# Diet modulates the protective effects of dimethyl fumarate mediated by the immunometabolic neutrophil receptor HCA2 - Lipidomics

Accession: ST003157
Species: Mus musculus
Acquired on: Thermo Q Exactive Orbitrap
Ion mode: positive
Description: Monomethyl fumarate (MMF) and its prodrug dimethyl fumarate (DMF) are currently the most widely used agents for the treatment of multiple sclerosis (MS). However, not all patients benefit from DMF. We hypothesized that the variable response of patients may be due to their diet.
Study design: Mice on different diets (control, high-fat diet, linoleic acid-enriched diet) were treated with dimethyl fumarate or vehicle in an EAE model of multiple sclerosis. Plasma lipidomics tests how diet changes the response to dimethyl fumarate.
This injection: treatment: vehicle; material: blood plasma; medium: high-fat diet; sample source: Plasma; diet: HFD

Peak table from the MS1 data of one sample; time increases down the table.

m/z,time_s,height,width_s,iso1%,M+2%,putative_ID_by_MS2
738.441,72,5.4e7,5,66,-,
760.454,72,4.6e7,5,84,-,
782.467,72,4.4e7,8,66,-,
694.415,72,4.3e7,5,53,-,
716.428,72,4.2e7,5,80,-,
672.403,72,3.5e7,5,70,-,
804.480,72,3.1e7,8,80,-,
826.491,72,3.0e7,8,61,-,
557.006,72,2.7e7,9,76,-,
542.331,72,2.6e7,5,-,-,
571.681,72,2.5e7,5,88,-,
586.356,72,2.2e7,5,93,-,
527.656,72,1.8e7,9,85,-,
628.377,72,1.7e7,5,-,-,
848.506,72,1.7e7,8,55,-,
870.519,72,1.3e7,15,74,-,
751.939,72,1.2e7,8,39,-,
601.700,72,1.2e7,5,-,-,
650.390,73,2.1e7,6,70,-,
718.907,73,1.9e7,8,66,-,
740.921,73,1.8e7,11,49,-,
762.933,73,1.7e7,8,60,-,
748.907,73,1.7e7,5,61,-,
807.460,73,1.3e7,12,-,-,
606.365,73,1.1e7,17,-,-,
814.945,73,1.1e7,11,69,-,
770.920,73,1.1e7,13,69,-,
853.462,75,4.2e7,11,70,-,
847.423,75,3.1e7,9,64,-,
891.449,75,1.9e7,9,83,-,
792.933,75,1.4e7,11,81,-,
941.514,75,1.0e7,13,82,-,
817.423,77,8.8e7,9,65,-,
751.385,77,8.3e7,9,85,-,
773.398,77,7.9e7,9,77,-,
795.410,77,7.6e7,11,85,-,
765.411,77,7.2e7,12,78,-,
729.372,77,7.2e7,9,70,-,
787.424,77,7.0e7,13,65,-,
721.385,77,6.9e7,13,64,-,
839.436,77,6.8e7,9,82,-,
743.398,77,6.7e7,11,82,-,
861.449,77,6.0e7,9,82,-,
809.436,77,5.5e7,11,74,-,
699.372,77,5.5e7,11,64,-,
685.346,77,5.3e7,9,44,-,
831.450,77,5.2e7,11,76,-,
707.359,77,5.0e7,11,99,-,
677.359,77,4.5e7,13,72,-,
803.397,77,4.0e7,9,66,-,
883.463,77,4.0e7,11,86,-,
875.475,77,3.6e7,9,76,-,
655.346,77,3.6e7,9,69,-,
663.333,77,3.2e7,9,67,-,
825.411,77,2.8e7,9,81,-,
905.475,77,2.8e7,11,119,-,
781.384,77,2.6e7,9,89,-,
759.372,77,2.6e7,9,72,-,
633.333,77,2.5e7,12,65,-,
869.437,77,2.4e7,12,74,-,
927.488,77,2.4e7,9,92,-,
737.359,77,2.3e7,9,86,-,
715.346,77,2.1e7,9,62,-,
897.488,77,2.1e7,11,115,-,
919.501,77,1.7e7,11,107,-,
641.320,77,1.6e7,9,70,-,
949.501,77,1.5e7,9,91,-,
696.894,77,1.4e7,11,54,-,
1391.729,77,1.4e7,9,65,-,
611.321,77,1.3e7,13,79,-,
1199.650,77,1.2e7,13,59,-,
1287.704,77,1.2e7,13,80,-,
1375.756,77,1.2e7,12,74,39,
1347.703,77,1.1e7,12,72,-,
913.461,77,1.1e7,9,123,-,
693.333,77,1.1e7,9,75,-,
1419.781,77,1.1e7,12,57,41,
1435.752,77,1.1e7,11,76,-,
619.307,77,1.0e7,9,-,-,
1215.625,80,1.2e7,12,59,-,
427.264,90,1.6e7,14,20,3,
279.114,101,6.1e7,9,14,4,
518.322,138,5.2e7,12,30,6,LPC 18:3; C26H48NO7P [M+H]+
468.306,138,3.9e7,12,24,3,
590.318,143,1.8e7,12,30,6,
566.319,145,2.4e7,16,29,-,
568.337,147,1.8e8,12,34,7,LPC 22:6; C30H50NO7P [M+H]+
494.322,147,9.3e7,12,25,5,
1109.649,150,2.0e7,13,52,-,
1111.665,150,1.9e7,9,64,21,
1037.652,150,1.4e7,13,48,-,
1013.652,150,1.3e7,13,57,-,
544.337,153,1.2e9,14,31,6,
1087.667,153,1.4e8,10,63,18,
526.326,153,3.0e7,14,29,-,
1085.649,153,2.8e7,18,66,-,
1063.667,156,2.5e8,12,63,19,
520.296,158,1.3e7,15,-,-,
520.337,161,2.1e9,15,30,5,
1039.667,161,4.2e8,13,57,19,
502.326,161,5.6e7,15,28,-,
482.321,163,1.5e7,11,22,-,
1580.978,163,1.4e7,11,104,59,
478.290,163,1.3e7,12,24,-,
1061.648,166,6.1e7,14,56,-,
455.270,166,5.9e7,10,29,4,
542.318,166,4.3e7,14,32,-,
483.245,166,1.3e7,14,27,-,
1015.661,171,2.2e7,26,53,-,
1037.648,171,1.9e7,11,51,-,
546.352,173,9.7e7,12,31,7,
1042.684,173,1.0e7,14,-,-,
570.352,175,1.9e8,12,33,6,
1065.681,175,3.1e7,14,62,-,
1087.663,175,1.9e7,12,56,-,
592.333,175,1.2e7,14,32,8,
518.319,182,3.9e7,26,27,-,C24H50NNaO7P+
855.539,182,1.2e7,25,28,-,
459.245,182,1.1e7,23,22,-,
1013.648,184,8.1e7,18,56,-,C48H100N2NaO14P2+
496.337,187,2.4e9,15,27,5,
991.667,187,6.3e8,11,54,17,C48H101N2O14P2+
478.326,187,7.6e7,15,25,4,
1508.978,187,3.2e7,11,103,46,
1486.997,187,1.8e7,11,-,-,
1261.815,187,1.2e7,8,81,-,
1017.682,193,1.7e8,12,58,18,
1024.725,193,3.9e7,12,66,17,
572.367,193,2.7e7,12,30,-,LPC 22:4; C30H54NO7P [M+H]+
522.352,196,1.2e9,15,30,5,
529.396,196,2.2e8,12,28,5,
1043.698,196,1.5e8,12,55,20,
1050.741,196,5.1e7,12,60,18,
1039.664,196,3.7e7,15,55,-,
504.342,196,2.7e7,15,38,7,
528.390,196,1.2e7,15,-,-,
1065.679,199,5.5e7,11,61,20,C52H104N2NaO14P2+
1072.723,199,1.3e7,11,58,19,
544.334,202,5.1e7,17,26,4,LPC 18:1; C26H52NO7P [M+Na]+
485.261,202,1.3e7,17,26,-,
540.363,204,1.4e7,11,30,-,
548.368,210,4.7e7,13,32,7,
892.579,210,1.2e7,20,89,-,
870.566,212,1.4e7,17,92,-,
482.358,215,3.3e7,12,27,5,C24H53NO6P+
848.553,215,1.4e7,17,92,-,
826.540,215,1.2e7,17,86,-,
510.353,218,6.2e7,15,27,5,
532.334,218,1.2e7,15,27,5,
616.173,221,1.1e8,17,40,8,
676.231,221,1.2e7,20,45,11,
508.374,224,2.1e7,12,28,-,
1139.535,232,2.4e7,16,70,25,
1069.712,238,1.5e8,13,67,21,C52H108N2NaO14P2+
524.369,240,2.9e9,13,29,5,
1047.730,240,6.4e8,9,58,19,C52H109N2O14P2+
506.358,240,7.3e7,9,24,4,
1593.073,240,4.8e7,9,119,44,
1331.393,240,2.5e7,14,153,-,
1593.574,240,2.4e7,9,232,-,
1070.213,240,1.8e7,13,27,-,
1073.746,243,1.6e7,9,68,-,
550.384,246,5.2e7,12,30,-,C28H57NO7P+
482.322,246,1.1e7,12,-,-,
546.350,247,1.7e8,25,30,6,C26H54NNaO7P+
487.277,247,3.7e7,17,22,5,
538.386,262,3.5e7,12,31,6,LPC 19:0; C27H56NO7P [M+H]+
574.384,288,1.3e7,11,31,6,C28H58NNaO7P+
552.402,289,2.7e7,12,31,6,LPC 20:0; C28H58NO7P [M+H]+
675.677,349,4.8e7,10,50,13,
338.341,349,3.9e7,10,23,3,FA 22:1 amide; C22H43NO [M+H]+
360.323,349,1.0e7,10,22,2,
580.434,358,1.2e7,12,34,7,
675.543,414,1.9e7,13,42,10,C37H75N2O6P [M+H]+
778.537,419,1.2e7,15,49,-,C44H76NO8P [M+H]+
1372.793,424,1.0e7,11,74,31,
854.568,425,4.8e7,13,56,16,C50H81NO8P+
804.552,425,4.3e7,19,49,-,C46H78NO8P [M+H]+
701.558,428,9.3e7,13,44,11,C39H77N2O6P [M+H]+
723.540,428,3.4e7,13,44,10,C39H77N2NaO6P+
754.537,436,5.5e7,14,45,12,
776.519,436,1.0e7,12,47,-,
852.549,442,4.9e7,16,49,-,
830.568,445,2.7e8,14,53,16,
608.463,445,2.0e7,14,35,8,LPC 24:0; C32H66NO7P [M+H]+
780.552,447,2.2e8,19,49,13,C42H80NNaO8P+
730.536,449,1.3e8,15,44,12,C40H77NO8P+
802.533,449,3.9e7,19,48,-,C44H78NNaO8P+
752.518,449,2.2e7,13,48,-,C40H76NO8P [M+Na]+
778.533,457,6.2e7,21,47,-,C42H78NO8P [M+Na]+
689.557,457,5.5e7,15,45,10,
711.539,457,1.3e7,12,44,12,
792.551,457,1.0e7,15,45,-,
806.567,464,1.5e9,16,50,14,C46H81NO8P+
756.552,464,6.8e8,18,47,12,
828.548,464,1.1e8,18,50,-,C46H80NO8P [M+Na]+
1612.127,464,4.5e7,13,99,53,
1562.111,464,4.2e7,13,98,-,
1634.109,464,2.5e7,13,115,60,
1584.093,464,2.2e7,15,108,-,
896.535,464,1.1e7,18,57,13,
719.568,470,1.5e7,16,44,-,C39H79N2O7P [M+H]+
599.502,473,4.1e7,12,43,10,
876.557,473,1.8e7,12,53,-,
1586.108,476,4.1e7,17,111,92,
1538.112,476,1.4e7,13,82,47,
782.643,476,1.2e7,17,50,-,
782.508,476,1.1e7,17,52,-,
1610.106,476,1.0e7,29,106,-,
782.568,479,1.9e9,17,49,13,
804.549,479,1.2e8,23,48,-,PC 38:7; C46H78NO8P [M+H]+
1564.127,479,9.9e7,17,96,52,
856.582,479,8.4e7,16,55,16,C50H83NO8P+
625.517,479,3.7e7,14,47,9,C41H70O5 [M+H-H2O]+
902.573,479,1.7e7,14,51,14,
768.553,483,4.3e7,16,45,13,
872.536,483,1.0e7,25,46,16,
575.502,487,1.8e7,14,42,7,C37H68O5 [M+H-H2O]+
794.568,493,3.1e7,19,52,15,C45H81NO8P+
601.518,493,1.5e7,12,47,10,C39H70O5 [M+H-H2O]+
756.553,495,2.9e8,16,46,12,
744.553,495,1.2e8,16,46,12,C41H79NO8P+
778.535,495,4.0e7,12,47,-,C42H78NO8P [M+Na]+
766.535,495,1.7e7,12,46,-,
1194.817,499,4.5e7,13,81,36,
805.620,502,2.3e7,13,-,-,
806.568,505,2.6e9,17,52,17,PC 38:6; C46H80NO8P [M+H]+
1612.128,505,1.5e8,17,99,60,
828.549,505,7.8e7,23,50,20,
770.568,505,6.5e7,19,44,13,C43H80NO8P [M+H]+
1634.109,505,3.1e7,17,109,69,
1588.128,505,1.5e7,17,-,-,
1562.110,505,1.0e7,13,117,-,
703.574,508,9.5e8,17,44,11,
1509.133,508,8.2e7,14,97,54,
725.555,508,4.2e7,19,45,12,
1531.115,508,2.8e7,14,106,58,
1406.139,508,1.6e7,14,94,48,
806.648,508,1.3e7,14,58,-,
1638.142,512,3.7e7,13,99,55,
832.583,515,5.8e8,14,54,16,
706.537,515,5.4e7,17,44,12,PC 30:0; C38H76NO8P [M+H]+
858.598,515,2.2e7,24,64,17,C50H84NO8P [M+H]+
1660.123,515,1.3e7,17,110,55,
738.646,518,3.2e8,13,45,11,
760.628,518,4.4e7,13,41,-,
854.565,518,3.8e7,17,51,17,
737.640,518,1.5e7,13,-,-,
792.589,522,6.2e7,17,51,-,C46H83NO7P+
754.535,522,2.1e7,13,-,-,
732.553,525,1.8e8,16,44,11,
804.549,525,8.5e7,20,51,-,C44H80NO8P [M+Na]+
729.589,525,2.8e7,14,47,-,C41H82N2O6P+
1195.831,525,1.1e7,14,72,-,
782.569,529,6.8e9,16,48,13,
1564.129,529,8.6e8,16,99,52,
1586.109,529,4.2e7,16,122,87,
786.578,529,2.8e7,16,15,-,
1514.113,529,2.7e7,13,88,-,
1977.893,529,2.0e7,13,-,-,
2345.685,529,1.6e7,10,196,-,
1576.121,529,1.6e7,13,38,-,
2370.180,529,1.3e7,13,48,54,
2370.683,529,1.2e7,13,82,83,
2346.186,529,1.1e7,10,282,-,
782.509,532,3.2e7,16,56,-,
1524.120,532,2.3e7,13,-,-,
782.666,532,1.3e7,16,-,-,
1590.143,535,3.4e8,13,102,49,
570.546,535,4.2e7,13,36,-,
808.583,538,2.9e9,13,52,15,
1616.158,538,1.3e8,10,98,50,
830.564,538,3.6e7,10,56,-,
820.579,538,1.2e7,13,-,-,
1567.143,542,2.3e8,26,-,-,
1540.127,542,1.6e8,16,96,-,
805.620,542,2.9e7,12,50,16,
2324.699,542,1.3e7,20,-,-,
758.569,544,8.2e9,17,46,12,C42H81NO8P+
2274.692,544,5.7e7,10,64,-,
1895.910,544,2.3e7,10,-,-,
1908.415,544,1.1e7,10,28,-,
1516.130,548,2.0e9,17,94,47,
758.626,548,4.2e7,17,42,12,
1538.108,548,3.0e7,17,107,-,
2296.673,548,2.9e7,14,83,-,
1917.387,548,1.3e7,14,104,-,
1917.893,548,1.3e7,14,-,-,
2295.673,548,1.2e7,14,-,-,
758.681,548,1.1e7,17,-,-,
2298.187,548,1.1e7,14,-,-,
1542.144,552,6.8e8,17,94,45,
780.550,552,7.6e7,26,46,-,C42H80NO8P [M+Na]+
1569.606,552,3.1e7,10,-,-,
1543.590,552,2.9e7,11,-,-,
790.571,552,1.4e7,17,51,-,PC O-38:7; C46H80NO7P [M+H]+
1930.902,552,1.4e7,14,61,-,
1930.402,552,1.3e7,14,98,72,
2322.188,552,1.3e7,17,196,-,
2321.685,552,1.1e7,20,-,-,
784.584,555,3.8e9,17,49,13,
1568.159,555,2.7e8,17,96,52,
834.598,555,1.4e8,17,56,16,C48H84NO8P [M+H]+
1564.126,555,3.4e7,20,115,-,
740.522,555,2.2e7,13,45,-,C41H75NO8P+
1564.629,555,1.7e7,20,224,-,
1955.914,555,1.2e7,10,142,-,
1498.082,555,1.1e7,10,85,44,
2348.202,555,1.1e7,10,157,-,
1566.641,555,1.1e7,13,-,-,
1551.620,555,1.1e7,17,111,-,
1590.141,558,2.4e7,16,102,-,
1524.098,558,1.5e7,13,102,47,
1577.634,558,1.3e7,13,101,-,
806.566,562,8.6e7,23,48,-,
766.537,562,3.2e7,16,48,13,C43H77NO8P+
820.583,562,2.5e7,16,54,15,C47H83NO8P+
1550.113,562,1.4e7,12,97,85,
625.518,562,1.3e7,16,44,-,C41H70O5 [M+H-H2O]+
775.594,568,4.3e7,14,46,11,
720.554,568,1.4e7,13,42,-,C39H79NO8P+
753.613,571,1.9e9,18,45,11,
1506.218,571,8.6e7,15,89,46,
830.566,571,3.4e7,31,51,-,
1511.173,571,3.0e7,14,94,48,
716.522,571,1.8e7,14,43,-,C39H75NO8P+
575.503,571,1.1e7,14,43,-,C37H67O4+
808.584,575,2.3e9,18,51,23,
1561.189,575,2.1e8,15,91,56,
1616.160,575,1.5e8,15,97,68,
752.607,575,1.2e8,18,-,-,
1592.160,575,9.6e7,18,95,62,
1537.189,575,6.5e7,18,93,47,
1695.139,575,4.2e7,11,100,63,
792.590,575,3.4e7,31,52,-,PC O-38:6; C46H82NO7P [M+H]+
1640.167,575,3.4e7,15,77,-,
1560.181,575,1.6e7,18,-,-,
1505.212,575,1.1e7,15,-,-,
627.534,579,2.9e8,15,45,11,
904.590,579,1.3e8,15,52,16,
887.563,579,4.3e7,15,52,16,
746.570,579,4.0e7,18,50,12,
818.603,579,2.9e7,18,54,16,
1775.122,579,1.7e7,15,65,-,
1791.146,579,1.6e7,15,117,-,
909.545,579,1.2e7,18,59,15,
1671.136,579,1.2e7,15,108,61,
834.600,583,5.9e8,17,54,15,PC 40:6; C48H84NO8P [M+H]+
766.574,583,2.3e8,17,49,-,C44H81NO7P+
742.539,583,2.2e7,14,45,13,C41H77NO8P+
1587.206,583,1.9e7,18,99,48,
1574.150,583,1.6e7,14,106,86,
748.528,583,1.6e7,14,48,-,
856.582,586,2.6e7,20,53,-,
796.585,592,2.7e8,19,48,-,C45H83NO8P+
807.637,592,1.3e8,16,50,13,
603.535,592,5.5e7,13,44,9,
818.567,592,2.5e7,16,45,-,C45H82NO8P [M+Na]+
822.600,592,2.5e7,16,52,16,C47H85NO8P+
880.591,592,2.1e7,13,48,21,
829.619,592,1.8e7,16,50,15,C47H87N2NaO6P+
780.552,595,1.0e7,26,-,-,C42H80NO8P [M+Na]+
663.454,599,6.2e8,13,46,11,
1342.928,599,2.3e8,13,92,46,
607.391,599,1.1e8,13,42,9,
680.480,599,9.1e7,13,46,11,
685.435,599,7.4e7,13,48,13,
551.329,599,3.1e7,13,38,8,
495.266,599,1.7e7,13,32,-,
766.539,599,1.7e7,10,50,-,
711.566,599,1.3e7,13,40,-,
723.511,599,1.1e7,13,-,-,
860.616,602,2.6e7,17,52,-,
742.575,605,8.7e7,17,48,-,C42H80NO7P [M+H]+
772.586,609,4.2e8,17,49,13,C43H82NO8P [M+H]+
768.591,609,3.7e8,20,49,-,
798.600,609,4.3e7,21,48,13,C45H85NO8P+
794.569,609,4.0e7,17,50,-,C43H82NNaO8P+
790.572,609,3.5e7,20,49,-,
718.575,609,1.1e7,33,45,15,PC O-32:1; C40H80NO7P [M+H]+
810.601,612,4.0e8,17,50,14,PC 38:4; C46H84NO8P [M+H]+
794.605,612,3.3e8,17,51,13,C46H84NO7P [M+H]+
832.583,612,4.5e7,17,52,-,C46H84NO8P [M+Na]+
816.587,612,4.3e7,14,50,-,
724.529,612,2.7e7,14,43,12,
1582.182,612,1.1e7,14,89,-,
834.601,623,9.4e8,15,53,21,C48H84NO8P [M+H]+
856.582,623,8.0e7,15,54,20,
731.607,623,7.8e7,18,47,12,SM 36:1;O2; C41H83N2O6P [M+H]+
1668.193,623,1.9e7,15,106,61,
734.570,626,6.8e8,18,45,11,
744.590,626,1.2e8,18,46,12,
756.551,626,4.9e7,15,45,-,
820.621,626,2.2e7,18,54,-,
792.589,626,2.0e7,18,47,-,
1568.161,626,1.9e7,15,103,-,
1590.144,626,1.1e7,15,93,72,
770.604,630,5.1e7,18,53,-,
1594.175,630,2.3e7,25,102,-,
1516.128,630,1.4e7,14,88,65,
